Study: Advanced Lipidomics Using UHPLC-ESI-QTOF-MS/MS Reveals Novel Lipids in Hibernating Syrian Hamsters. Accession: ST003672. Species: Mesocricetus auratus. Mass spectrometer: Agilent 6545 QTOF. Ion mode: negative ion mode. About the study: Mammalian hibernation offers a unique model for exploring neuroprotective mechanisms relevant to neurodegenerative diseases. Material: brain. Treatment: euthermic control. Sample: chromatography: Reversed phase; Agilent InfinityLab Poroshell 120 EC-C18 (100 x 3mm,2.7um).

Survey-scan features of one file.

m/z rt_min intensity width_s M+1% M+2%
470.278 11.72 6.3e3 13 32 13
918.669 11.72 6.1e3 3 57 -
782.650 11.72 6.0e3 3 47 -
703.573 11.72 3.8e3 8 - -
689.539 11.72 3.7e3 3 51 -
441.261 11.72 3.3e3 19 37 98
397.331 11.72 3.1e3 25 - -
482.298 11.72 2.6e3 14 - -
897.655 11.72 2.2e3 3 - -
942.630 11.72 1.7e3 2 - -
600.346 11.72 1.4e3 28 - -
947.579 11.72 1.0e3 17 - -
270.251 11.72 1.0e3 6 - -
602.343 11.72 7.8e2 3 - -
455.278 11.73 3.8e3 11 43 51
469.027 11.73 3.5e3 10 - -
608.561 11.73 3.4e3 3 45 -
934.664 11.73 3.4e3 6 54 -
671.557 11.73 3.0e3 3 43 -
924.673 11.73 2.9e3 3 53 -
347.010 11.73 2.9e3 11 - -
582.369 11.73 2.7e3 7 - -
519.349 11.73 2.4e3 21 - -
668.583 11.73 2.3e3 4 52 -
593.019 11.73 2.2e3 8 - -
644.538 11.73 1.7e3 2 - -
102.931 11.73 1.1e3 9 - -
445.255 11.73 1.1e3 8 - -
996.641 11.73 1.1e3 2 - -
722.555 11.73 1.0e3 2 - -
407.186 11.73 1.0e3 8 - -
1138.659 11.73 1.0e3 2 - -
529.273 11.73 9.8e2 9 - -
393.170 11.73 9.1e2 9 - -
886.593 11.74 5.9e3 5 53 -
796.583 11.74 5.3e3 4 59 -
305.022 11.74 4.3e3 11 - -
968.597 11.74 2.8e3 5 63 -
871.576 11.74 2.6e3 3 52 -
325.310 11.74 2.1e3 35 - -
878.586 11.74 1.8e3 4 61 -
429.013 11.74 1.4e3 14 - -
143.991 11.74 1.4e3 6 - -
299.258 11.74 1.3e3 51 - -
1050.598 11.74 1.3e3 4 - -
633.365 11.74 1.2e3 10 - -
441.032 11.74 8.2e2 5 - -
793.560 11.75 6.1e3 3 51 -
213.058 11.75 6.0e3 26 18 -
387.025 11.75 5.1e3 12 - -
723.577 11.75 2.9e3 34 - -
983.017 11.75 2.9e3 4 - -
411.347 11.75 2.8e3 20 - -
766.574 11.75 2.0e3 6 55 -
116.972 11.75 1.2e3 9 - -
757.582 11.75 1.2e3 2 - -
939.666 11.75 1.2e3 5 - -
807.604 11.75 1.1e3 4 - -
232.170 11.75 9.5e2 8 - -
828.655 11.76 3.5e3 3 60 -
834.562 11.76 2.9e3 3 - -
132.922 11.76 1.2e3 8 - -
110.991 11.76 1.1e3 5 - -
101.966 11.76 1.1e3 8 - -
768.634 11.76 9.5e2 2 - -
794.650 11.76 5.6e3 3 49 -
1106.586 11.76 5.0e3 4 63 22
936.674 11.76 2.8e3 3 56 -
116.928 11.76 2.5e3 16 - -
958.566 11.76 1.4e3 3 - -
1580.138 11.76 1.2e3 2 95 -
808.591 11.76 1.2e3 3 - -
792.325 11.76 1.2e3 4 - -
916.566 11.76 1.2e3 3 83 -
880.664 11.76 1.1e3 3 - -
955.638 11.76 1.1e3 2 - -
1230.577 11.76 1.0e3 2 - -
819.576 11.77 6.5e3 3 - -
904.654 11.77 6.3e3 3 62 -
863.657 11.77 3.6e3 3 - -
887.700 11.77 3.4e3 3 34 -
863.553 11.77 3.4e3 3 - -
836.535 11.77 3.2e3 3 60 -
650.302 11.77 3.2e3 4 37 -
897.591 11.77 2.6e3 3 58 -
1188.590 11.77 2.2e3 3 65 -
833.630 11.77 2.1e3 4 - -
732.305 11.77 1.8e3 4 - -
918.538 11.77 1.7e3 2 55 -
685.496 11.77 1.7e3 4 59 -
925.627 11.77 1.6e3 3 - -
783.597 11.77 1.6e3 2 - -
568.298 11.77 1.6e3 4 - -
890.678 11.77 1.5e3 2 - -
700.481 11.77 1.5e3 17 - -
945.556 11.77 1.5e3 3 - -
710.322 11.77 1.4e3 3 - -
814.308 11.77 1.4e3 3 - -
628.320 11.77 1.3e3 3 - -
869.616 11.77 1.3e3 2 - -
440.381 11.77 1.2e3 12 - -
1000.539 11.77 1.2e3 2 - -
444.261 11.77 9.8e2 9 - -
806.599 11.78 3.7e3 6 - -
760.585 11.78 3.1e3 4 58 -
470.301 11.78 2.4e3 20 - -
884.579 11.78 1.7e3 3 - -
829.584 11.78 1.4e3 10 - -
555.348 11.78 1.4e3 11 - -
411.383 11.78 1.0e3 8 - -
802.574 11.79 5.7e3 3 68 -
565.438 11.79 1.8e3 3 - -
667.562 11.79 1.5e3 3 - -
784.547 11.80 4.3e3 3 49 -
970.717 11.80 3.2e3 3 68 -
699.478 11.80 2.5e3 29 - -
868.605 11.80 2.3e3 4 - -
808.665 11.80 1.9e3 3 59 -
134.894 11.80 1.6e3 4 - -
183.004 11.80 1.0e3 10 - -
325.149 11.80 7.5e2 4 - -
928.669 11.81 4.8e3 3 45 -
365.266 11.81 3.8e3 19 - -
1338.316 11.81 3.7e3 2 132 -
1056.571 11.81 3.4e3 2 - -
312.298 11.81 1.8e3 15 - -
923.667 11.81 1.7e3 2 - -
759.498 11.81 8.8e2 8 - -
875.657 11.81 6.3e3 2 54 -
869.635 11.81 5.8e3 3 - -
690.603 11.81 3.5e3 3 56 -
411.277 11.81 3.4e3 75 30 -
813.536 11.81 3.2e3 2 - -
900.639 11.81 2.9e3 2 - -
856.642 11.81 2.5e3 3 - -
601.342 11.81 1.7e3 42 - -
722.636 11.81 1.3e3 2 - -
213.185 11.81 8.6e2 6 - -
439.378 11.82 3.0e3 35 - -
758.571 11.82 2.3e3 2 - -
1542.227 11.82 2.0e3 2 99 -
1458.126 11.82 1.7e3 2 - -
706.578 11.82 1.4e3 2 - -
784.584 11.82 1.2e3 3 - -
1506.122 11.82 1.2e3 2 - -
668.518 11.82 1.0e3 6 - -
171.138 11.82 9.1e2 8 - -
1484.141 11.83 2.3e3 3 102 -
789.613 11.83 1.5e3 3 - -
807.627 11.83 1.5e3 4 - -
1076.836 11.84 4.1e3 3 58 24
898.675 11.84 3.8e3 4 47 33
1090.849 11.84 3.7e3 3 59 30
934.664 11.84 3.6e3 3 54 -
1636.230 11.84 2.5e3 3 106 59
952.723 11.84 1.9e3 3 - -
1578.223 11.84 1.4e3 2 - -
944.695 11.84 1.1e3 2 - -
897.680 11.84 8.7e2 2 - -
1102.852 11.85 6.0e3 4 70 64
924.690 11.85 5.9e3 4 57 -
1150.852 11.85 5.8e3 3 80 43
1082.914 11.85 5.7e3 3 66 25
1080.901 11.85 5.4e3 4 74 -
1136.837 11.85 5.2e3 3 85 66
1116.868 11.85 4.9e3 3 79 55
1130.884 11.85 4.3e3 3 71 31
1164.868 11.85 4.2e3 3 72 37
870.663 11.85 3.9e3 3 - -
1646.296 11.85 3.6e3 3 110 69
1672.311 11.85 3.5e3 3 97 55
1124.835 11.85 3.5e3 3 71 36
1054.885 11.85 3.0e3 4 60 -
1110.821 11.85 2.9e3 3 64 -
982.656 11.85 2.3e3 4 52 -
916.671 11.85 2.2e3 4 - -
1604.241 11.85 2.2e3 3 90 80
930.686 11.85 2.2e3 4 65 -
866.618 11.85 2.0e3 2 47 -
1144.899 11.85 1.9e3 3 66 -
914.686 11.85 1.8e3 6 54 -
1122.821 11.85 1.8e3 2 68 -
1510.156 11.85 1.8e3 3 90 -
964.670 11.85 1.5e3 4 55 -
1103.731 11.85 1.5e3 2 - -
1620.280 11.85 1.2e3 2 - -
1096.804 11.85 8.8e2 2 - -
882.666 11.86 3.5e3 4 67 -
956.702 11.86 2.9e3 4 64 -
1662.247 11.86 2.0e3 3 103 52
921.649 11.86 1.2e3 3 - -
840.595 11.86 1.0e3 2 - -
640.587 11.86 5.2e3 3 44 -
1129.746 11.86 1.6e3 2 - -
815.624 11.86 1.5e3 3 - -
710.562 11.86 1.1e3 2 - -
294.179 11.86 1.1e3 17 - -
962.651 11.87 3.8e3 5 54 -
879.621 11.87 3.8e3 3 - -
905.637 11.87 3.5e3 3 - -
904.591 11.87 3.1e3 5 61 108
610.577 11.87 2.1e3 4 42 -
253.075 11.87 1.8e3 2 - -
221.048 11.87 1.5e3 2 - -
682.533 11.87 1.2e3 3 - -
1070.670 11.88 5.9e3 4 70 24
918.670 11.88 5.5e3 3 56 -
305.214 11.88 5.5e3 394 20 -
830.672 11.88 4.0e3 3 49 -
1044.654 11.88 3.3e3 3 59 -
983.018 11.88 2.8e3 8 - -
943.643 11.88 2.0e3 8 79 -
292.202 11.88 1.3e3 30 - -
894.575 11.88 1.2e3 2 - -
838.676 11.88 1.2e3 2 - -
118.923 11.89 6.2e3 3 - -
1000.584 11.89 4.7e3 3 54 -
629.491 11.89 3.9e3 3 49 -
1082.587 11.89 2.1e3 2 - -
278.186 11.89 2.1e3 27 - -
470.278 11.89 1.9e3 4 - -
455.278 11.89 1.9e3 5 - -
1152.674 11.89 1.8e3 2 - -
812.534 11.89 1.6e3 2 - -
613.361 11.89 1.6e3 41 - -
519.348 11.89 1.5e3 5 - -
501.270 11.89 1.4e3 26 - -
817.579 11.89 1.3e3 5 - -
383.173 11.89 1.1e3 8 - -
271.227 11.89 9.6e2 2 - -
221.153 11.89 9.3e2 4 - -
983.994 11.89 8.9e2 5 - -
850.675 11.90 6.1e3 3 53 -
856.687 11.90 5.7e3 3 65 -
523.330 11.90 4.4e3 17 40 22
303.231 11.90 4.4e3 3 - -
417.321 11.90 4.3e3 6 - -
724.518 11.90 3.4e3 3 59 -
285.221 11.90 3.2e3 3 - -
675.541 11.90 2.9e3 11 52 -
599.344 11.90 2.8e3 35 - -
856.605 11.90 2.5e3 17 - -
899.774 11.90 2.4e3 3 61 -
691.553 11.90 2.3e3 3 - -
158.974 11.90 2.3e3 4 - -
639.571 11.90 2.1e3 6 - -
740.640 11.90 2.1e3 3 - -
682.510 11.90 2.1e3 2 - -
918.757 11.90 2.0e3 2 - -
927.801 11.90 1.9e3 2 77 -
689.542 11.90 1.8e3 3 - -
674.491 11.90 1.8e3 2 - -
843.598 11.90 1.7e3 5 - -
469.027 11.90 1.4e3 4 - -
700.481 11.90 1.4e3 4 - -
670.597 11.90 1.3e3 2 - -
803.642 11.90 1.2e3 3 - -
454.397 11.90 1.1e3 18 - -
447.270 11.90 1.1e3 2 - -
848.807 11.91 6.3e3 3 55 21
297.046 11.91 5.4e3 3 33 -
676.598 11.91 5.3e3 3 45 -
752.550 11.91 4.5e3 3 50 -
638.573 11.91 3.2e3 4 - -
347.010 11.91 1.6e3 2 - -
972.733 11.91 1.3e3 2 - -
511.016 11.91 1.2e3 3 - -
668.588 11.91 1.1e3 2 - -
149.009 11.91 5.9e3 2 - -
408.283 11.91 5.3e3 48 - -
618.582 11.91 4.3e3 3 38 -
732.576 11.91 4.3e3 4 49 -
1564.249 11.91 3.5e3 2 103 67
636.592 11.91 2.1e3 3 - -
519.369 11.91 2.0e3 27 - -
877.696 11.91 1.5e3 3 - -
874.822 11.91 1.4e3 2 - -
752.612 11.91 1.2e3 5 - -
696.615 11.91 1.2e3 3 - -
309.172 11.91 1.2e3 5 - -
889.596 11.91 1.2e3 2 - -
171.065 11.91 9.4e2 4 - -
666.600 11.91 8.9e2 3 - -
211.061 11.92 6.3e3 42 18 -
1054.675 11.92 5.7e3 3 64 23
972.671 11.92 4.9e3 3 55 -
1086.857 11.92 2.6e3 3 71 -
890.592 11.92 2.5e3 3 57 -
1114.695 11.92 2.3e3 2 55 -
1006.677 11.92 2.0e3 2 - -
792.590 11.92 1.9e3 5 - -
1590.265 11.92 1.9e3 2 111 -
1136.677 11.92 1.9e3 2 - -
1134.857 11.92 1.9e3 2 81 -
1120.842 11.92 1.6e3 3 78 -
928.600 11.92 1.3e3 2 - -
1008.652 11.92 1.3e3 2 - -
611.365 11.92 1.2e3 3 - -
1092.937 11.93 6.0e3 3 76 -
892.691 11.93 4.8e3 4 70 54
1064.906 11.93 4.5e3 3 76 35
482.321 11.93 3.9e3 28 - -
582.390 11.93 3.7e3 25 - -
927.676 11.93 3.7e3 2 - -
1117.699 11.93 3.6e3 3 57 -
896.644 11.93 3.5e3 3 55 -
769.621 11.93 2.6e3 2 - -
593.408 11.93 2.0e3 18 - -
499.274 11.93 2.0e3 12 - -
854.670 11.93 1.8e3 3 - -
1100.872 11.93 1.8e3 3 86 -
1148.874 11.93 1.7e3 2 - -
1114.889 11.93 1.7e3 2 - -
929.648 11.93 1.6e3 2 - -
713.432 11.93 1.3e3 14 - -
912.676 11.93 1.2e3 2 - -
624.568 11.94 4.3e3 12 - -
493.338 11.94 1.7e3 198 - -
625.562 11.94 1.6e3 2 - -
829.583 11.94 1.5e3 5 - -
831.596 11.94 1.5e3 12 - -
339.325 11.95 5.8e3 32 28 -
419.301 11.95 4.6e3 23 40 -
695.629 11.95 4.2e3 3 54 -
553.498 11.95 3.0e3 3 - -
661.536 11.95 1.8e3 11 - -
1050.703 11.96 6.0e3 4 52 -
765.624 11.96 5.1e3 6 - -
1610.334 11.96 3.6e3 2 105 -
958.718 11.96 2.2e3 2 - -
1556.243 11.96 2.1e3 2 92 -
699.577 11.96 2.0e3 3 - -
684.612 11.96 1.9e3 6 - -
1106.692 11.96 1.3e3 2 - -
727.571 11.96 1.0e3 6 - -
1628.343 11.96 6.4e3 2 99 47
986.659 11.96 5.3e3 3 65 -
1056.901 11.96 5.0e3 3 61 -
644.598 11.96 4.7e3 3 37 -
758.591 11.96 4.2e3 3 52 -
1078.851 11.96 4.1e3 3 63 -
1092.867 11.96 4.0e3 3 64 -
1126.851 11.96 3.5e3 3 63 -
710.628 11.96 3.5e3 3 49 -
854.590 11.96 3.4e3 5 62 -
990.682 11.96 3.3e3 4 55 -
1112.836 11.96 3.0e3 3 62 -
1110.947 11.96 3.0e3 2 67 -
910.704 11.96 2.9e3 7 55 84
932.702 11.96 2.8e3 3 58 -
1140.866 11.96 2.8e3 3 63 -
1000.737 11.96 2.8e3 2 - -
1072.685 11.96 2.7e3 4 55 -
893.675 11.96 2.7e3 2 - -
1582.258 11.96 2.6e3 3 99 47
918.641 11.96 2.4e3 4 68 -
1082.917 11.96 2.4e3 2 75 -
1128.673 11.96 1.9e3 3 - -
928.869 11.96 1.1e3 2 - -
956.659 11.97 5.9e3 6 71 69
1026.752 11.97 4.4e3 3 80 -
880.600 11.97 4.4e3 4 52 57
920.681 11.97 3.5e3 4 52 -
857.602 11.97 2.5e3 4 - -
253.076 11.97 2.0e3 2 - -
984.673 11.97 1.6e3 3 - -
653.498 11.97 1.4e3 3 - -
946.658 11.97 1.3e3 5 - -
1614.331 11.98 6.0e3 2 101 46
297.046 11.98 4.6e3 3 - -
1096.933 11.98 3.9e3 3 79 -
896.684 11.98 3.9e3 3 - -
981.704 11.98 3.8e3 3 - -
453.393 11.98 3.3e3 34 - -
1104.869 11.98 3.1e3 4 72 104
1626.326 11.98 2.6e3 2 95 -
1118.884 11.98 2.5e3 3 63 63
1090.854 11.98 2.5e3 2 61 -
1138.853 11.98 2.4e3 3 81 -
667.515 11.98 2.3e3 16 - -
1068.902 11.98 2.3e3 2 83 -
1152.868 11.98 2.2e3 3 68 -
824.580 11.98 2.1e3 4 63 -
1124.838 11.98 1.9e3 2 - -
468.413 11.98 1.1e3 15 - -
976.667 11.99 6.3e3 3 57 -
832.617 11.99 6.1e3 3 53 -
930.642 11.99 3.3e3 6 62 -
1052.768 11.99 2.8e3 2 76 -
766.627 11.99 2.6e3 5 - -
883.610 11.99 2.4e3 2 - -
1062.704 11.99 1.6e3 2 - -
998.657 11.99 1.5e3 2 - -
682.533 11.99 1.5e3 12 - -
1118.696 11.99 1.4e3 2 - -
906.600 11.99 1.1e3 3 - -
157.122 11.99 1.1e3 4 - -
852.691 12.00 4.2e3 4 67 -
855.655 12.00 3.6e3 4 60 -
805.595 12.00 3.3e3 4 - -
